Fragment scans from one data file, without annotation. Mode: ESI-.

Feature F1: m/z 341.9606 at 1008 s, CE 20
| m/z | intensity (%) |
| ----- | ----- |
| 79.9573 | 16 |
| 80.9650 | 4 |
| 96.9600 | 18 |
| 164.9174 | 100 |
| 206.8976 | 3 |
| 210.9943 | 60 |
| 212.0021 | 99 |
| 213.0056 | 5 |
| 251.8704 | 2 |
| 261.0667 | 8 |
| 263.0824 | 15 |
| 295.9545 | 45 |
| 296.9574 | 4 |

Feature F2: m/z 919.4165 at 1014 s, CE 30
| m/z | intensity (%) |
| ----- | ----- |
| 96.0098 | 2 |
| 128.0362 | 9 |
| 167.0469 | 4 |
| 184.0736 | 11 |
| 185.0575 | 7 |
| 230.1153 | 4 |
| 241.0949 | 7 |
| 242.0791 | 7 |
| 284.1258 | 6 |
| 287.1368 | 19 |
| 299.1001 | 5 |
| 324.1202 | 3 |
| 341.1470 | 14 |
| 381.1420 | 13 |
| 398.1684 | 100 |
| 399.1718 | 11 |
| 408.1889 | 4 |
| 416.1790 | 6 |
| 469.2055 | 11 |
| 485.2045 | 2 |
| 487.2156 | 9 |
| 600.3001 | 3 |
| 809.3461 | 3 |
| 827.3570 | 16 |
| 828.3594 | 4 |
| 901.4050 | 7 |
| 902.4092 | 2 |

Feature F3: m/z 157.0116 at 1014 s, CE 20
| m/z | intensity (%) |
| ----- | ----- |
| 89.0242 | 100 |

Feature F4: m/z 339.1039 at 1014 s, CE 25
| m/z | intensity (%) |
| ----- | ----- |
| 68.9953 | 3 |
| 112.9852 | 22 |
| 154.0619 | 23 |
| 185.1179 | 15 |
| 203.1285 | 100 |
| 204.1319 | 6 |
| 212.0021 | 5 |
| 223.0949 | 5 |
| 225.1104 | 39 |
| 226.1139 | 2 |
| 245.1167 | 7 |
| 253.1057 | 4 |
| 271.1164 | 14 |
| 321.1936 | 4 |

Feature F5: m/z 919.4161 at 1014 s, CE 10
| m/z | intensity (%) |
| ----- | ----- |
| 901.4030 | 5 |
| 902.4067 | 1 |
| 919.4150 | 100 |

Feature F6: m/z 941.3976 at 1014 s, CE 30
| m/z | intensity (%) |
| ----- | ----- |
| 335.0971 | 3 |
| 357.1179 | 2 |
| 363.1285 | 10 |
| 398.1677 | 4 |
| 420.1498 | 100 |
| 421.1528 | 10 |
| 431.1548 | 3 |
| 438.1607 | 3 |
| 491.1870 | 3 |
| 509.1974 | 2 |
| 849.3385 | 8 |
| 850.3437 | 2 |

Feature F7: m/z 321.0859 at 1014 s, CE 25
| m/z | intensity (%) |
| ----- | ----- |
| 146.9613 | 2 |
| 174.9561 | 5 |
| 226.0746 | 3 |
| 254.1059 | 12 |
| 262.0722 | 20 |
| 263.0754 | 2 |
| 277.0956 | 100 |
| 278.0991 | 14 |
| 295.1063 | 6 |
| 321.0853 | 13 |

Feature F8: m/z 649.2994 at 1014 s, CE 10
| m/z | intensity (%) |
| ----- | ----- |
| 649.2983 | 100 |

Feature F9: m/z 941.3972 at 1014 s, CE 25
| m/z | intensity (%) |
| ----- | ----- |
| 335.0968 | 3 |
| 357.1180 | 3 |
| 363.1285 | 9 |
| 398.1679 | 5 |
| 420.1497 | 100 |
| 421.1525 | 11 |
| 509.1955 | 3 |
| 831.3283 | 2 |
| 849.3386 | 31 |
| 850.3420 | 9 |
| 923.3861 | 17 |
| 924.3911 | 7 |
| 941.3944 | 10 |

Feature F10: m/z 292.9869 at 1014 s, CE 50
| m/z | intensity (%) |
| ----- | ----- |
| 57.9758 | 10 |
| 68.9960 | 6 |
| 78.9590 | 2 |
| 79.9574 | 2 |
| 89.0246 | 100 |
| 90.0275 | 3 |
| 126.9044 | 3 |
| 129.0043 | 4 |
| 152.9176 | 8 |

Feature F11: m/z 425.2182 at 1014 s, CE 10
| m/z | intensity (%) |
| ----- | ----- |
| 424.2058 | 2 |
| 425.2170 | 100 |

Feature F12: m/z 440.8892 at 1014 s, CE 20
| m/z | intensity (%) |
| ----- | ----- |
| 145.9301 | 2 |
| 174.9558 | 23 |
| 235.9258 | 5 |
| 237.9232 | 4 |
| 304.9136 | 100 |
| 305.9170 | 5 |
| 310.8703 | 2 |

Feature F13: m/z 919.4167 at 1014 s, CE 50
| m/z | intensity (%) |
| ----- | ----- |
| 73.0419 | 14 |
| 87.0573 | 10 |
| 96.0102 | 61 |
| 98.0258 | 16 |
| 109.0416 | 9 |
| 110.0258 | 30 |
| 113.0368 | 27 |
| 116.0728 | 41 |
| 124.0415 | 23 |
| 127.0524 | 62 |
| 128.0364 | 35 |
| 129.1044 | 27 |
| 138.0568 | 10 |
| 141.0679 | 25 |
| 144.0787 | 8 |
| 155.0837 | 20 |
| 166.0632 | 52 |
| 167.0473 | 34 |
| 173.0942 | 27 |
| 180.0786 | 9 |
| 183.1147 | 11 |
| 184.0738 | 100 |
| 185.0577 | 11 |
| 186.1258 | 56 |
| 198.0894 | 14 |
| 212.1050 | 11 |
| 230.1155 | 17 |
| 240.1364 | 22 |
| 241.0952 | 9 |
| 243.1470 | 16 |
| 255.1105 | 9 |
| 259.1461 | 11 |
| 287.1369 | 16 |
| 297.1578 | 12 |
| 312.1725 | 9 |
| 398.1692 | 13 |

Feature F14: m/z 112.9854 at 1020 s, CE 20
| m/z | intensity (%) |
| ----- | ----- |
| 68.9955 | 100 |
| 112.9854 | 5 |

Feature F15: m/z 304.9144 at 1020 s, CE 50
| m/z | intensity (%) |
| ----- | ----- |
| 118.9665 | 52 |
| 146.9613 | 100 |
| 174.9559 | 2 |

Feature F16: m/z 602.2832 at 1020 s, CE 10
| m/z | intensity (%) |
| ----- | ----- |
| 558.2549 | 2 |
| 602.2819 | 100 |

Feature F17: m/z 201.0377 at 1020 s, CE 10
| m/z | intensity (%) |
| ----- | ----- |
| 89.0240 | 100 |
| 90.0273 | 2 |
| 201.0374 | 78 |

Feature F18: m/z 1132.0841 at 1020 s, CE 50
| m/z | intensity (%) |
| ----- | ----- |
| 112.0419 | 19 |
| 113.0373 | 19 |
| 126.0212 | 17 |
| 127.0529 | 100 |
| 128.0369 | 53 |
| 130.0890 | 84 |
| 136.0534 | 29 |
| 151.0894 | 17 |
| 172.1107 | 38 |
| 180.0795 | 27 |
| 181.0999 | 31 |
| 184.0744 | 34 |
| 186.1260 | 16 |
| 197.1312 | 18 |
| 198.0902 | 23 |
| 198.1261 | 21 |
| 201.1009 | 18 |
| 215.1164 | 16 |
| 223.1214 | 30 |
| 224.1055 | 47 |
| 229.1322 | 72 |
| 241.1324 | 27 |
| 243.1480 | 15 |
| 257.1628 | 19 |
| 266.1280 | 27 |
| 268.1428 | 18 |
| 269.1633 | 15 |
| 283.1554 | 20 |
| 286.1534 | 54 |
| 311.2104 | 57 |
| 312.1694 | 27 |
| 314.1846 | 17 |
| 354.1902 | 29 |
| 397.2218 | 16 |
| 399.2369 | 17 |
| 470.2748 | 16 |

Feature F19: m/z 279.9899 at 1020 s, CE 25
| m/z | intensity (%) |
| ----- | ----- |
| 79.9574 | 5 |
| 80.9652 | 9 |
| 132.0453 | 2 |
| 212.0021 | 100 |
| 213.0057 | 7 |

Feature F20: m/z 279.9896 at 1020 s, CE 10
| m/z | intensity (%) |
| ----- | ----- |
| 212.0018 | 100 |
| 213.0054 | 6 |
| 279.9890 | 8 |

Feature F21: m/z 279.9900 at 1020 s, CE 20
| m/z | intensity (%) |
| ----- | ----- |
| 80.9652 | 2 |
| 212.0021 | 100 |
| 213.0057 | 7 |

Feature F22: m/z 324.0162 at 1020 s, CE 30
| m/z | intensity (%) |
| ----- | ----- |
| 79.9573 | 8 |
| 80.9651 | 13 |
| 132.0453 | 3 |
| 144.9591 | 4 |
| 212.0020 | 100 |
| 213.0057 | 6 |

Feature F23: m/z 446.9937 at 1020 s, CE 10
| m/z | intensity (%) |
| ----- | ----- |
| 174.9556 | 2 |
| 212.0017 | 23 |
| 213.0052 | 1 |
| 242.9429 | 6 |
| 310.8569 | 1 |
| 310.9302 | 5 |
| 378.9173 | 3 |
| 379.9135 | 2 |
| 446.9933 | 100 |

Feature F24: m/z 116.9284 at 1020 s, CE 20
| m/z | intensity (%) |
| ----- | ----- |
| 71.0501 | 7 |
| 74.0244 | 1 |
| 99.9256 | 12 |
| 116.9283 | 100 |

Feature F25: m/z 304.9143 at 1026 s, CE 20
| m/z | intensity (%) |
| ----- | ----- |
| 146.9610 | 9 |
| 174.9559 | 100 |
| 175.9593 | 2 |

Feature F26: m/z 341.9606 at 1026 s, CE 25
| m/z | intensity (%) |
| ----- | ----- |
| 79.9574 | 23 |
| 80.9652 | 7 |
| 96.9601 | 12 |
| 164.9175 | 100 |
| 206.8977 | 3 |
| 210.9944 | 35 |
| 212.0022 | 85 |
| 213.0059 | 5 |
| 251.8704 | 4 |
| 261.0669 | 7 |
| 263.0826 | 13 |
| 295.9545 | 10 |

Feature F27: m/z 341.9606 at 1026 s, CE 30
| m/z | intensity (%) |
| ----- | ----- |
| 79.9573 | 30 |
| 80.9652 | 13 |
| 96.9600 | 10 |
| 116.9284 | 2 |
| 132.0453 | 3 |
| 136.9097 | 3 |
| 136.9225 | 3 |
| 164.9174 | 100 |
| 206.8978 | 3 |
| 210.9943 | 16 |
| 212.0021 | 75 |
| 213.0058 | 4 |
| 251.8706 | 7 |
| 261.0668 | 5 |
| 263.0825 | 11 |

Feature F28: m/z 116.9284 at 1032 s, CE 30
| m/z | intensity (%) |
| ----- | ----- |
| 71.0501 | 8 |
| 99.9256 | 84 |
| 100.9253 | 2 |
| 116.9283 | 100 |

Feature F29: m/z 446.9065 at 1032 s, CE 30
| m/z | intensity (%) |
| ----- | ----- |
| 146.9609 | 3 |
| 174.9560 | 100 |
| 175.9593 | 3 |
| 212.0023 | 5 |
| 242.9434 | 12 |
| 310.8705 | 9 |

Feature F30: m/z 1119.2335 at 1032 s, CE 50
| m/z | intensity (%) |
| ----- | ----- |
| 82.0311 | 9 |
| 88.0421 | 24 |
| 126.0213 | 13 |
| 127.0529 | 100 |
| 128.0369 | 95 |
| 167.0840 | 14 |
| 180.0795 | 12 |
| 180.1044 | 28 |
| 184.0743 | 24 |
| 184.1107 | 11 |
| 198.0901 | 51 |
| 209.1053 | 11 |
| 216.1005 | 33 |
| 220.1107 | 22 |
| 222.1262 | 12 |
| 223.1098 | 27 |
| 223.1212 | 11 |
| 226.1034 | 15 |
| 237.1373 | 18 |
| 238.0846 | 21 |
| 238.1209 | 13 |
| 240.1368 | 13 |
| 241.0668 | 24 |
| 241.1322 | 21 |
| 255.1116 | 13 |
| 255.1476 | 26 |
| 258.0932 | 14 |
| 268.1252 | 37 |
| 282.1107 | 11 |
| 283.1540 | 40 |
| 324.1328 | 28 |
| 354.1621 | 20 |
| 372.1725 | 25 |
| 411.2119 | 12 |
| 414.1943 | 44 |
| 522.3050 | 12 |

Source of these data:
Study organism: Homo sapiens
Project: Recurrent unidentified spectra of human plasma (consensus spectra)
